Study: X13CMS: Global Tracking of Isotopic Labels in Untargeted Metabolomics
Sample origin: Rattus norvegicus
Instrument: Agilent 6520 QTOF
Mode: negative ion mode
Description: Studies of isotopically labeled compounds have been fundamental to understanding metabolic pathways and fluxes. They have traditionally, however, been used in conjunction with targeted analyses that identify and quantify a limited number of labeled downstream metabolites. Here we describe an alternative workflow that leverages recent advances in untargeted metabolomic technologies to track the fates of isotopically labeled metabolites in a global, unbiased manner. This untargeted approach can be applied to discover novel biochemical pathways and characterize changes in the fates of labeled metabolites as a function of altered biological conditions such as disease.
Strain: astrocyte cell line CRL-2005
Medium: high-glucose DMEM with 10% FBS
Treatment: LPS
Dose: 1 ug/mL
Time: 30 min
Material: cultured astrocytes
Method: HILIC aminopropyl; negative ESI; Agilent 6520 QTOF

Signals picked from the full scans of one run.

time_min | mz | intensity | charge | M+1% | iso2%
15.59 | 504.956 | 4.2e3 | - | - | -
15.59 | 1428.983 | 3.9e3 | 1 | 104 | -
15.59 | 768.010 | 3.4e3 | - | - | -
15.59 | 1366.982 | 3.0e3 | - | - | -
15.59 | 1210.989 | 2.5e3 | - | - | -
15.60 | 902.994 | 1.2e4 | - | - | -
15.60 | 909.012 | 7.7e3 | - | - | -
15.60 | 991.012 | 7.5e3 | - | - | -
15.60 | 1248.012 | 5.1e3 | - | - | -
15.60 | 821.995 | 3.6e3 | - | - | -
15.60 | 1277.522 | 3.3e3 | - | - | -
15.60 | 1089.478 | 3.2e3 | - | - | -
15.60 | 966.474 | 3.0e3 | - | - | -
15.60 | 1294.471 | 2.6e3 | - | - | -
15.60 | 1242.457 | 2.5e3 | - | - | -
15.62 | 961.529 | 7.5e3 | - | - | -
15.62 | 920.529 | 6.7e3 | 2 | 64 | -
15.62 | 1346.988 | 5.1e3 | - | - | -
15.62 | 1284.975 | 3.3e3 | - | - | -
15.62 | 1296.974 | 2.8e3 | - | - | -
15.62 | 1330.527 | 2.5e3 | - | - | -
15.62 | 1459.975 | 2.5e3 | - | - | -
15.62 | 1512.982 | 2.5e3 | - | - | -
15.63 | 1002.027 | 1.2e4 | - | - | -
15.63 | 1182.994 | 1.0e4 | - | - | -
15.63 | 785.004 | 8.1e3 | - | - | -
15.63 | 950.010 | 7.6e3 | - | - | -
15.63 | 1020.990 | 7.1e3 | - | - | -
15.63 | 1002.529 | 6.7e3 | - | - | -
15.63 | 1113.515 | 5.8e3 | - | - | -
15.63 | 1102.502 | 4.8e3 | - | - | -
15.63 | 932.013 | 4.4e3 | - | - | -
15.63 | 1195.515 | 4.3e3 | - | - | -
15.63 | 1265.492 | 3.8e3 | - | - | -
15.63 | 1213.980 | 3.7e3 | - | - | -
15.63 | 1417.975 | 3.6e3 | - | - | -
15.63 | 1318.999 | 3.4e3 | - | - | -
15.63 | 1238.003 | 3.1e3 | - | - | -
15.63 | 1400.996 | 2.8e3 | - | - | -
15.63 | 1393.963 | 2.7e3 | - | - | -
15.63 | 1441.982 | 2.6e3 | - | - | -
15.65 | 1125.033 | 1.4e4 | 1 | 40 | -
15.65 | 920.025 | 1.3e4 | 1 | 32 | -
15.65 | 1072.015 | 1.0e4 | - | - | -
15.65 | 867.509 | 7.0e3 | 2 | 99 | -
15.65 | 1019.492 | 5.5e3 | - | - | -
15.65 | 1305.983 | 5.2e3 | - | - | -
15.65 | 1277.993 | 4.5e3 | - | - | -
15.65 | 1371.012 | 4.1e3 | - | - | -
15.65 | 1096.005 | 3.2e3 | - | - | -
15.65 | 1499.972 | 2.8e3 | - | - | -
15.65 | 1253.478 | 2.8e3 | - | - | -
15.66 | 307.025 | 1.1e4 | - | - | -
15.66 | 1264.992 | 7.7e3 | - | - | -
15.66 | 1032.009 | 7.3e3 | - | - | -
15.66 | 1072.512 | 6.2e3 | - | - | -
15.66 | 1166.021 | 6.1e3 | - | - | -
15.66 | 937.490 | 5.0e3 | - | - | -
15.66 | 1061.501 | 5.0e3 | - | - | -
15.66 | 896.490 | 4.9e3 | - | - | -
15.66 | 786.018 | 4.6e3 | - | - | -
15.66 | 1218.996 | 3.4e3 | - | - | -
15.66 | 1511.985 | 3.2e3 | - | - | -
15.68 | 990.017 | 1.3e4 | - | - | -
15.68 | 962.035 | 1.1e4 | - | - | -
15.68 | 1113.009 | 8.4e3 | - | - | -
15.68 | 990.512 | 7.0e3 | - | - | -
15.68 | 1230.974 | 4.5e3 | - | - | -
15.68 | 1317.998 | 4.1e3 | - | - | -
15.68 | 1387.978 | 3.5e3 | - | - | -
15.68 | 1143.996 | 3.1e3 | - | - | -
15.68 | 1289.520 | 3.1e3 | 2 | 121 | -
15.68 | 1457.981 | 3.1e3 | 1 | 103 | -
15.68 | 1523.984 | 2.9e3 | - | - | -
15.68 | 1278.514 | 2.8e3 | - | - | -
15.68 | 1378.973 | 2.6e3 | - | - | -
15.68 | 1265.649 | 2.5e3 | 3 | 262 | -
15.69 | 1044.032 | 8.3e3 | - | - | -
15.69 | 1223.987 | 5.7e3 | - | - | -
15.69 | 1196.000 | 5.2e3 | - | - | -
15.69 | 1148.992 | 5.2e3 | - | - | -
15.69 | 1347.984 | 4.9e3 | - | - | -
15.69 | 973.006 | 4.0e3 | 2 | 64 | -
15.69 | 1312.979 | 3.7e3 | - | - | -
15.69 | 1481.997 | 2.8e3 | - | - | -
15.69 | 1464.977 | 2.6e3 | - | - | -
15.69 | 1534.998 | 2.6e3 | - | - | -
15.69 | 1319.997 | 2.6e3 | 1 | 101 | -
15.69 | 921.516 | 2.5e3 | - | - | -
15.69 | 1484.983 | 2.5e3 | - | - | -
15.71 | 908.018 | 1.4e4 | - | - | -
15.71 | 1031.011 | 1.1e4 | - | - | -
15.71 | 908.510 | 7.4e3 | - | - | -
15.71 | 1073.011 | 6.8e3 | - | - | -
15.71 | 1207.529 | 3.8e3 | - | - | -
15.71 | 809.004 | 3.7e3 | - | - | -
15.71 | 1399.997 | 3.3e3 | - | - | -
15.71 | 1212.475 | 3.0e3 | - | - | -
15.71 | 1382.986 | 2.8e3 | - | - | -
15.71 | 1238.995 | 2.6e3 | - | - | -
15.73 | 1085.018 | 4.1e3 | - | - | -
15.73 | 1334.971 | 3.9e3 | - | - | -
15.73 | 703.000 | 2.9e3 | - | - | -
15.74 | 1207.027 | 9.3e3 | 1 | 48 | -
15.74 | 1043.530 | 6.9e3 | - | - | -
15.74 | 891.006 | 4.5e3 | - | - | -
15.74 | 1166.527 | 3.8e3 | - | - | -
15.74 | 1184.499 | 3.8e3 | - | - | -
15.74 | 1045.016 | 3.1e3 | - | - | -
15.74 | 1412.010 | 3.0e3 | - | - | -
15.74 | 1351.969 | 3.0e3 | - | - | -
15.74 | 1199.977 | 3.0e3 | - | - | -
15.74 | 1510.984 | 2.9e3 | - | - | -
15.74 | 1103.501 | 2.8e3 | - | - | -
15.74 | 1272.991 | 2.7e3 | - | - | -
15.74 | 1149.993 | 2.7e3 | - | - | -
15.74 | 1445.973 | 2.6e3 | - | - | -
15.76 | 1236.009 | 5.8e3 | - | - | -
15.76 | 1114.519 | 3.8e3 | - | - | -
15.76 | 1055.007 | 3.5e3 | - | - | -
15.76 | 130.084 | 3.4e3 | - | - | -
15.76 | 1469.980 | 3.1e3 | - | - | -
15.76 | 1178.006 | 2.9e3 | - | - | -
15.76 | 1402.994 | 2.6e3 | - | - | -
15.77 | 838.016 | 9.6e3 | - | - | -
15.77 | 1084.025 | 9.3e3 | - | - | -
15.77 | 1154.012 | 7.0e3 | 1 | 74 | 41
15.77 | 1276.996 | 5.2e3 | - | - | -
15.77 | 979.501 | 4.8e3 | - | - | -
15.77 | 1486.971 | 2.8e3 | - | - | -
15.77 | 1522.984 | 2.8e3 | - | - | -
15.77 | 1283.462 | 2.8e3 | - | - | -
15.77 | 1285.982 | 2.5e3 | - | - | -
15.79 | 1306.982 | 4.6e3 | - | - | -
15.79 | 1090.480 | 3.9e3 | - | - | -
15.79 | 1266.494 | 3.4e3 | - | - | -
15.79 | 695.057 | 3.2e3 | - | - | -
15.79 | 1033.016 | 2.7e3 | - | - | -
15.79 | 1003.521 | 2.5e3 | - | - | -
15.80 | 799.035 | 6.8e3 | - | - | -
15.80 | 1031.513 | 6.7e3 | - | - | -
15.80 | 1084.529 | 5.6e3 | - | - | -
15.80 | 938.499 | 4.9e3 | - | - | -
15.80 | 797.515 | 4.7e3 | - | - | -
15.80 | 868.518 | 4.5e3 | - | - | -
15.80 | 1358.994 | 4.3e3 | 1 | 83 | -
15.80 | 1376.975 | 3.7e3 | 1 | 81 | -
15.80 | 1453.006 | 3.5e3 | - | - | -
15.80 | 1096.013 | 3.2e3 | - | - | -
15.80 | 1294.465 | 2.6e3 | - | - | -
15.80 | 212.060 | 2.6e3 | - | - | -
15.82 | 984.996 | 9.6e3 | - | - | -
15.82 | 1066.994 | 7.6e3 | - | - | -
15.82 | 1237.003 | 4.3e3 | - | - | -
15.82 | 962.518 | 2.9e3 | 2 | 139 | -
15.82 | 1339.976 | 2.6e3 | - | - | -
15.82 | 1211.000 | 2.6e3 | - | - | -
15.82 | 964.028 | 2.5e3 | - | - | -
15.84 | 949.011 | 1.3e4 | - | - | -
15.84 | 1224.986 | 5.3e3 | - | - | -
15.84 | 1265.481 | 3.3e3 | - | - | -
15.85 | 1014.014 | 4.1e3 | - | - | -
15.85 | 1330.997 | 2.9e3 | - | - | -
15.87 | 879.526 | 6.9e3 | - | - | -
15.87 | 1114.006 | 5.9e3 | - | - | -
15.87 | 850.013 | 4.4e3 | - | - | -
15.87 | 1512.985 | 2.5e3 | - | - | -
15.88 | 881.030 | 5.1e3 | - | - | -
15.88 | 1184.996 | 4.9e3 | - | - | -
15.88 | 1440.990 | 3.5e3 | - | - | -
15.88 | 1404.963 | 3.2e3 | - | - | -
15.88 | 554.035 | 2.8e3 | - | - | -
15.88 | 1190.994 | 2.7e3 | - | - | -
15.88 | 1421.980 | 2.5e3 | - | - | -
15.90 | 1102.993 | 5.8e3 | - | - | -
15.90 | 1020.501 | 5.1e3 | - | - | -
15.90 | 1196.517 | 3.2e3 | - | - | -
15.90 | 1336.482 | 3.0e3 | - | - | -
15.90 | 636.035 | 3.0e3 | - | - | -
15.90 | 1033.022 | 2.7e3 | - | - | -
15.91 | 909.519 | 5.0e3 | - | - | -
15.91 | 1125.528 | 4.8e3 | - | - | -
15.91 | 1003.019 | 4.4e3 | - | - | -
15.91 | 1293.980 | 4.4e3 | - | - | -
15.91 | 1300.986 | 3.2e3 | - | - | -
15.93 | 1289.019 | 6.0e3 | - | - | -
15.93 | 1211.978 | 4.8e3 | - | - | -
15.93 | 1418.979 | 2.8e3 | - | - | -
15.93 | 1348.484 | 2.6e3 | - | - | -
15.93 | 1187.988 | 2.5e3 | - | - | -
15.93 | 1273.995 | 2.5e3 | - | - | -
15.94 | 225.023 | 5.6e3 | - | - | -
15.94 | 856.501 | 4.6e3 | - | - | -
15.94 | 1237.516 | 2.9e3 | - | - | -
15.94 | 1430.989 | 2.9e3 | - | - | -
15.94 | 1294.467 | 2.6e3 | - | - | -
15.96 | 921.014 | 4.3e3 | - | - | -
15.96 | 1143.502 | 4.1e3 | - | - | -
15.96 | 1488.962 | 3.0e3 | - | - | -
15.96 | 1470.981 | 2.8e3 | - | - | -
15.96 | 732.982 | 2.8e3 | - | - | -
15.96 | 1367.981 | 2.7e3 | - | - | -
15.96 | 1401.998 | 2.5e3 | - | - | -
15.98 | 991.519 | 4.9e3 | - | - | -
15.98 | 1266.994 | 4.3e3 | 1 | 60 | -
15.98 | 1115.016 | 2.7e3 | - | - | -
15.98 | 1389.985 | 2.6e3 | - | - | -
15.99 | 1248.525 | 3.6e3 | - | - | -
15.99 | 1172.482 | 3.5e3 | - | - | -
15.99 | 1281.978 | 3.4e3 | - | - | -
15.99 | 951.021 | 2.7e3 | - | - | -
15.99 | 1306.492 | 2.6e3 | - | - | -
15.99 | 1459.980 | 2.6e3 | - | - | -
16.01 | 1073.519 | 4.2e3 | 2 | 68 | -
16.01 | 979.998 | 3.6e3 | - | - | -
16.02 | 1295.981 | 3.5e3 | - | - | -
16.02 | 1196.530 | 3.4e3 | - | - | -
16.02 | 1103.503 | 2.8e3 | - | - | -
16.02 | 1239.002 | 2.6e3 | - | - | -
16.02 | 1256.983 | 2.5e3 | - | - | -
16.04 | 827.517 | 3.8e3 | - | - | -
16.05 | 950.519 | 4.7e3 | - | - | -
16.05 | 1330.006 | 3.7e3 | - | - | -
16.05 | 910.025 | 2.8e3 | - | - | -
16.05 | 1285.985 | 2.6e3 | - | - | -
16.07 | 1225.504 | 3.8e3 | - | - | -
16.07 | 1313.982 | 2.8e3 | - | - | -
16.07 | 1309.002 | 2.7e3 | - | - | -
16.07 | 1242.463 | 2.5e3 | - | - | -
16.09 | 1348.993 | 3.7e3 | - | - | -
16.09 | 1213.486 | 3.4e3 | - | - | -
16.09 | 337.232 | 2.9e3 | - | - | -
16.10 | 1265.494 | 3.1e3 | - | - | -
16.10 | 1394.970 | 3.1e3 | - | - | -
16.10 | 1281.002 | 2.6e3 | - | - | -
16.12 | 1307.501 | 3.1e3 | - | - | -
16.12 | 992.025 | 3.0e3 | - | - | -
16.12 | 1530.977 | 2.5e3 | - | - | -
16.13 | 1131.484 | 3.4e3 | 2 | 113 | -
16.13 | 591.034 | 2.7e3 | - | - | -
16.13 | 1331.984 | 2.5e3 | - | - | -
16.15 | 839.011 | 3.4e3 | - | - | -
16.15 | 1476.972 | 3.2e3 | - | - | -
16.15 | 1149.997 | 2.8e3 | - | - | -
16.16 | 1336.978 | 3.3e3 | - | - | -
16.16 | 1061.999 | 3.3e3 | - | - | -
16.16 | 1130.476 | 2.7e3 | - | - | -
16.18 | 963.019 | 4.0e3 | - | - | -
16.18 | 1090.979 | 3.7e3 | - | - | -
16.18 | 786.516 | 2.7e3 | - | - | -
16.18 | 1367.974 | 2.6e3 | - | - | -
16.18 | 925.477 | 2.5e3 | - | - | -
16.20 | 1295.484 | 3.2e3 | - | - | -
16.20 | 1296.983 | 3.1e3 | - | - | -
16.21 | 1249.002 | 3.4e3 | - | - | -
16.21 | 1269.973 | 2.9e3 | - | - | -
16.21 | 1044.522 | 2.6e3 | - | - | -
16.23 | 760.967 | 2.8e3 | - | - | -
16.23 | 1272.986 | 2.8e3 | - | - | -
16.24 | 1050.492 | 2.6e3 | - | - | -
16.24 | 1144.499 | 2.6e3 | - | - | -
16.26 | 1046.024 | 2.9e3 | - | - | -
16.26 | 1352.958 | 2.7e3 | - | - | -
16.27 | 495.169 | 3.8e3 | - | - | -
16.27 | 916.006 | 2.6e3 | - | - | -
16.29 | 130.051 | 5.2e3 | - | - | -
16.29 | 1448.979 | 2.9e3 | - | - | -
16.29 | 1371.997 | 2.8e3 | - | - | -
16.29 | 1336.470 | 2.7e3 | - | - | -
16.29 | 1481.992 | 2.5e3 | - | - | -
16.30 | 1032.518 | 4.7e3 | - | - | -
16.30 | 897.500 | 4.3e3 | - | - | -
16.30 | 739.994 | 3.5e3 | - | - | -
16.30 | 1207.526 | 3.1e3 | - | - | -
16.30 | 1320.999 | 2.6e3 | - | - | -
16.30 | 1339.985 | 2.5e3 | - | - | -
16.32 | 1277.526 | 3.0e3 | - | - | -
16.32 | 1421.977 | 2.7e3 | - | - | -
16.32 | 1446.961 | 2.7e3 | - | - | -
16.34 | 1137.005 | 2.8e3 | - | - | -
16.34 | 1242.466 | 2.7e3 | - | - | -
16.34 | 1279.990 | 2.7e3 | - | - | -
16.34 | 1363.975 | 2.7e3 | - | - | -
16.35 | 1306.486 | 2.6e3 | - | - | -
16.37 | 427.017 | 7.6e3 | - | - | -
16.37 | 1049.481 | 3.8e3 | - | - | -
16.37 | 1202.981 | 2.9e3 | - | - | -
16.37 | 1267.499 | 2.5e3 | - | - | -
16.38 | 1449.982 | 2.6e3 | - | - | -
16.40 | 212.056 | 3.8e3 | - | - | -
16.40 | 992.511 | 2.8e3 | - | - | -
16.40 | 1186.010 | 2.8e3 | - | - | -
16.40 | 1351.976 | 2.7e3 | - | - | -
16.40 | 1255.985 | 2.6e3 | 1 | 91 | -
16.41 | 985.999 | 3.4e3 | - | - | -
16.41 | 1366.973 | 2.8e3 | - | - | -
16.41 | 703.001 | 2.6e3 | - | - | -
16.43 | 1308.992 | 2.5e3 | - | - | -
16.43 | 1259.992 | 2.5e3 | - | - | -
16.45 | 591.041 | 2.6e3 | - | - | -
16.45 | 1033.019 | 2.6e3 | - | - | -
16.45 | 1452.991 | 2.5e3 | 1 | 98 | -
16.46 | 897.998 | 3.3e3 | - | - | -
16.46 | 980.503 | 2.9e3 | - | - | -
16.46 | 916.000 | 2.8e3 | - | - | -
16.46 | 1074.509 | 2.8e3 | - | - | -
16.48 | 1440.992 | 2.8e3 | - | - | -
16.48 | 1212.473 | 2.7e3 | - | - | -
16.48 | 966.475 | 2.6e3 | - | - | -
16.49 | 1054.995 | 2.7e3 | - | - | -
16.49 | 1033.510 | 2.7e3 | - | - | -
16.49 | 1214.989 | 2.5e3 | - | - | -
16.51 | 1312.947 | 3.4e3 | - | - | -
16.51 | 964.026 | 3.2e3 | - | - | -
16.52 | 939.501 | 3.0e3 | - | - | -
16.54 | 1270.961 | 3.1e3 | - | - | -
16.54 | 337.232 | 2.9e3 | - | - | -
16.54 | 968.491 | 2.7e3 | - | - | -
16.55 | 745.042 | 5.5e3 | - | - | -
16.55 | 1050.490 | 2.7e3 | - | - | -
16.55 | 1255.484 | 2.7e3 | - | - | -
16.55 | 1339.978 | 2.5e3 | - | - | -
16.57 | 252.044 | 8.0e3 | - | - | -
16.57 | 638.011 | 4.3e3 | - | - | -
16.57 | 1236.999 | 3.4e3 | - | - | -
16.59 | 145.998 | 4.1e3 | - | - | -
16.59 | 1021.502 | 3.0e3 | - | - | -
16.59 | 335.043 | 3.0e3 | - | - | -
16.59 | 1295.479 | 2.9e3 | - | - | -
16.59 | 1268.991 | 2.7e3 | - | - | -
16.59 | 732.983 | 2.6e3 | - | - | -
16.59 | 1214.488 | 2.6e3 | - | - | -
16.59 | 1238.999 | 2.6e3 | - | - | -
16.59 | 951.509 | 2.5e3 | - | - | -
16.60 | 91.050 | 2.6e3 | - | - | -
16.62 | 1022.031 | 3.6e3 | - | - | -
16.62 | 365.980 | 2.7e3 | - | - | -
16.62 | 173.051 | 2.7e3 | - | - | -
16.62 | 1281.000 | 2.6e3 | - | - | -
16.62 | 1457.981 | 2.6e3 | - | - | -
16.62 | 1201.470 | 2.5e3 | - | - | -
16.63 | 556.010 | 3.5e3 | - | - | -
16.63 | 392.005 | 3.0e3 | - | - | -
16.65 | 720.006 | 4.8e3 | - | - | -
16.65 | 1104.016 | 2.9e3 | - | - | -
16.65 | 1187.973 | 2.8e3 | - | - | -
16.65 | 1231.977 | 2.6e3 | - | - | -
16.65 | 800.027 | 2.6e3 | - | - | -
16.65 | 910.509 | 2.6e3 | - | - | -
16.66 | 345.067 | 3.6e3 | - | - | -
16.68 | 1416.960 | 2.6e3 | - | - | -
16.68 | 1279.986 | 2.5e3 | - | - | -
16.68 | 1324.454 | 2.5e3 | - | - | -
16.70 | 504.954 | 4.5e3 | - | - | -
16.70 | 718.034 | 3.0e3 | - | - | -
16.70 | 1132.489 | 2.9e3 | - | - | -
16.70 | 1196.521 | 2.7e3 | - | - | -
16.71 | 474.007 | 3.2e3 | - | - | -
16.71 | 808.993 | 2.9e3 | - | - | -
16.71 | 1325.973 | 2.6e3 | - | - | -
16.71 | 1434.963 | 2.5e3 | - | - | -
16.73 | 413.167 | 9.6e3 | - | - | -
16.73 | 202.047 | 3.7e3 | - | - | -
16.73 | 898.502 | 2.6e3 | - | - | -
16.74 | 992.026 | 2.7e3 | - | - | -
16.74 | 337.232 | 2.7e3 | - | - | -
16.76 | 1008.484 | 3.7e3 | - | - | -
16.76 | 1023.994 | 2.5e3 | - | - | -
16.77 | 1266.499 | 2.9e3 | - | - | -
16.79 | 590.075 | 8.1e3 | - | - | -
16.79 | 1091.489 | 2.9e3 | - | - | -
16.79 | 1062.501 | 2.8e3 | - | - | -
16.79 | 1255.983 | 2.5e3 | - | - | -
16.79 | 886.486 | 2.5e3 | - | - | -
16.80 | 1365.965 | 2.6e3 | - | - | -
16.80 | 1218.977 | 2.6e3 | - | - | -
16.82 | 940.039 | 4.4e3 | - | - | -
16.82 | 1243.980 | 2.8e3 | - | - | -
16.82 | 1195.513 | 2.7e3 | - | - | -
16.82 | 1296.983 | 2.6e3 | - | - | -
16.84 | 774.499 | 3.1e3 | - | - | -
16.84 | 927.489 | 2.9e3 | - | - | -
16.84 | 1307.977 | 2.8e3 | - | - | -
16.84 | 1336.472 | 2.5e3 | - | - | -
16.85 | 776.057 | 1.2e4 | - | - | -
16.85 | 754.077 | 7.2e3 | 1 | 38 | -
16.85 | 427.068 | 3.9e3 | - | - | -
16.85 | 967.480 | 3.8e3 | - | - | -
16.85 | 673.077 | 3.0e3 | - | - | -
16.85 | 803.993 | 2.9e3 | - | - | -
16.85 | 914.469 | 2.7e3 | - | - | -
16.85 | 1283.464 | 2.7e3 | - | - | -
16.85 | 1009.489 | 2.6e3 | - | - | -
16.85 | 367.054 | 2.5e3 | - | - | -
16.87 | 591.051 | 2.9e3 | - | - | -
16.87 | 918.054 | 2.9e3 | - | - | -
16.87 | 1353.956 | 2.5e3 | 1 | 98 | -
16.88 | 263.067 | 5.3e3 | - | - | -
16.88 | 449.056 | 3.7e3 | - | - | -
16.88 | 1363.958 | 2.7e3 | - | - | -
